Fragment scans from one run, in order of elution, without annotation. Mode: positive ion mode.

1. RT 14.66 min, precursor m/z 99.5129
# mass	Int.
74.937	4
75.934	2
77.934	2
78.999	5
87.007	2
88.005	45
89.000	3
90.951	2
92.949	3
96.009	4
97.010	100
97.051	3
98.007	35

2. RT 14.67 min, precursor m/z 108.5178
# mass	Int.
79.000	2
84.008	6
86.010	5
86.968	6
87.004	52
87.117	5
88.005	22
89.003	4
89.950	5
91.111	4
96.009	74
97.009	5
98.014	100
99.014	9
99.947	13
105.015	5
106.015	15

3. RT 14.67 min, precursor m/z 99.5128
# mass	Int.
74.937	3
79.000	4
87.005	11
88.004	29
89.002	4
96.009	11
96.860	3
97.010	100
98.007	20

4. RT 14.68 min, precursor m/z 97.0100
# mass	Int.
86.006	20
87.003	100
94.014	19
95.012	15
97.011	32

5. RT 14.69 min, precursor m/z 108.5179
# mass	Int.
85.008	5
85.035	7
86.006	5
87.004	91
90.936	3
95.012	5
95.031	4
96.010	100
96.999	4
97.017	10
97.953	3
98.013	19
98.865	2
99.014	5
100.014	5
100.945	3
105.015	8

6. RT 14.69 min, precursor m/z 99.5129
# mass	Int.
74.936	6
76.935	5
79.001	4
87.004	45
88.003	27
90.920	3
90.948	9
96.009	44
97.009	100
97.031	5
98.006	11

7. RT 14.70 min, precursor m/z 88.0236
# mass	Int.
77.998	74
82.116	63
86.005	100

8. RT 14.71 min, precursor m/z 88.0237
# mass	Int.
75.497	39
86.006	100
86.506	84

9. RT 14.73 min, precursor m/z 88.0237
# mass	Int.
77.998	89
85.000	44
86.006	100
88.022	46

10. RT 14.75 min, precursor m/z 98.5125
# mass	Int.
78.000	8
86.010	6
87.005	100
88.005	4
88.068	3
89.952	2
90.948	10
94.999	3
95.972	4
96.010	94
97.010	27

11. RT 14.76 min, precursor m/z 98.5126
# mass	Int.
77.004	2
86.001	4
87.004	93
87.079	1
87.110	1
88.004	4
90.948	7
95.013	1
96.010	100
96.060	2
97.006	3

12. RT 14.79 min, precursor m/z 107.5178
# mass	Int.
86.007	88
86.991	8
87.007	22
87.050	7
88.931	7
95.012	100
96.011	14
97.950	10
98.012	36
104.008	11

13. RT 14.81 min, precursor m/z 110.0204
# mass	Int.
78.000	8
86.007	4
87.005	100
88.007	2
90.946	1
95.012	3
96.010	72
97.010	3
98.015	7
99.013	21
99.948	3
105.015	9
108.020	5
110.021	8

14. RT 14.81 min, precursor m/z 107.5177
# mass	Int.
77.002	9
81.999	9
86.007	36
87.005	27
95.012	100
95.855	5
96.011	17
97.005	9
98.014	9
99.012	8
104.017	5
105.014	21
105.933	4

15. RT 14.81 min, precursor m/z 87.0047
# mass	Int.
77.001	50
87.004	100

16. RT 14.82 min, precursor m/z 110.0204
# mass	Int.
78.000	6
82.997	1
86.007	6
87.005	100
88.006	1
90.007	1
90.948	2
95.012	6
96.010	83
97.012	4
98.014	8
99.013	30
99.948	3
100.015	1
105.015	8
106.015	2
107.018	1
108.020	3
110.020	10

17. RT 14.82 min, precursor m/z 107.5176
# mass	Int.
86.007	100
87.005	62
95.012	46
95.129	4
96.008	20
98.014	25
104.016	34

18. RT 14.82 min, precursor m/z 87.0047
# mass	Int.
82.001	100

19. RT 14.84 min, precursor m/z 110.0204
# mass	Int.
77.999	7
86.006	5
87.005	100
90.008	1
90.948	3
95.012	3
96.010	80
97.012	1
98.014	9
99.014	27
99.948	5
105.015	9
106.016	2
107.020	2
108.018	3
110.020	9

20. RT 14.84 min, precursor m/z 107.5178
# mass	Int.
86.007	100
87.004	52
94.010	14
95.012	64
96.010	46
97.009	8
98.017	12
100.126	6
104.988	12

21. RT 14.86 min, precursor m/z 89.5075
# mass	Int.
78.000	4
86.007	4
87.005	100

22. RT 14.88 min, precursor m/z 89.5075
# mass	Int.
77.999	4
82.996	2
86.006	5
87.005	100

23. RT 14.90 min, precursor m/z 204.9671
# mass	Int.
114.959	17
128.951	24
134.964	18
146.955	15
149.061	16
160.015	20
163.020	20
163.938	43
165.993	19
168.998	15
171.027	20
175.041	16
181.008	17
181.031	19
181.953	41
182.993	19
183.033	27
183.081	15
185.063	56
186.955	50
191.950	27
192.038	100

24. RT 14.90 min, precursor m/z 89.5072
# mass	Int.
77.999	3
86.008	4
87.004	100

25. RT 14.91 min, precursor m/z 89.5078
# mass	Int.
77.999	6
86.007	6
87.004	100
88.006	3

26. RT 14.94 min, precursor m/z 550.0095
# mass	Int.
113.964	4
115.960	13
115.979	4
133.970	22
354.800	4
365.874	4
381.794	5
433.936	4
453.952	4
470.990	4
484.291	5
525.921	5
526.001	12
526.918	6
526.993	100
527.491	28
527.991	13
536.993	13
537.943	5
538.006	7
538.506	19
540.484	5

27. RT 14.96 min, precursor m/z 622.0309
# mass	Int.
106.967	5
185.952	7
204.977	7
212.918	6
229.924	5
245.917	5
246.924	14
267.943	8
269.934	5
285.954	12
287.950	5
288.929	7
290.927	10
307.951	6
347.970	6
349.972	6
351.958	5
374.972	5
458.988	6
475.991	5
545.693	5
622.032	100

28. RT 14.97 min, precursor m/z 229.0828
# mass	Int.
114.970	9
124.971	2
128.950	7
135.948	2
141.959	4
142.964	4
145.931	9
146.961	7
147.046	2
152.064	3
159.965	2
163.940	29
175.038	4
181.952	33
185.060	3
186.957	22
187.962	4
199.963	2
204.967	23
211.073	3
213.050	4
229.086	100

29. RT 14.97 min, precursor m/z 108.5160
# mass	Int.
77.002	4
78.002	2
86.006	15
86.920	1
87.005	100
88.007	3
88.908	1
90.947	7
93.954	2
94.013	1
95.010	1
96.010	67
97.011	5
97.952	2
98.006	2
99.014	3
99.948	11
102.950	1
104.018	3
105.015	7
106.016	5

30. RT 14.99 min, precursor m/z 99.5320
# mass	Int.
78.000	7
86.007	2
86.981	1
87.005	100
87.054	1
87.086	1
90.948	11
95.012	3
96.010	68
97.011	2
97.973	1
98.010	2

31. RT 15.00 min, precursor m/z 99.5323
# mass	Int.
78.000	6
82.995	2
86.007	3
87.005	100
87.034	1
88.005	6
90.947	15
95.013	4
96.010	84
97.010	5
97.951	1
97.966	1
98.006	1

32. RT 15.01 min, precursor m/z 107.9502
# mass	Int.
81.939	2
82.997	1
85.898	1
86.008	19
86.920	1
86.974	1
87.004	100
87.049	1
88.005	5
88.953	2
89.942	1
90.928	1
90.948	11
95.012	2
96.009	53
97.010	4
97.953	4
99.014	5
99.948	14
100.944	2
105.015	5
106.016	2

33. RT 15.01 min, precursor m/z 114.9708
# mass	Int.
85.939	4
90.001	5
90.948	100
91.000	4
92.001	5
92.951	3
94.020	5
94.942	4
95.015	3
97.965	3
99.949	3
100.944	17
102.944	3
108.007	3
108.959	16
114.968	6

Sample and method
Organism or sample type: Citrus sinensis
Mass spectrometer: maXis 4G
Preparation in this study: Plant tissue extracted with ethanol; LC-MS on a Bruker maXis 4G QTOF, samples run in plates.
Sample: strain: Valencia; material: Leaf; health: Unclassified; hlb disease rating: 2; genotype: rootstock: Swingle
Data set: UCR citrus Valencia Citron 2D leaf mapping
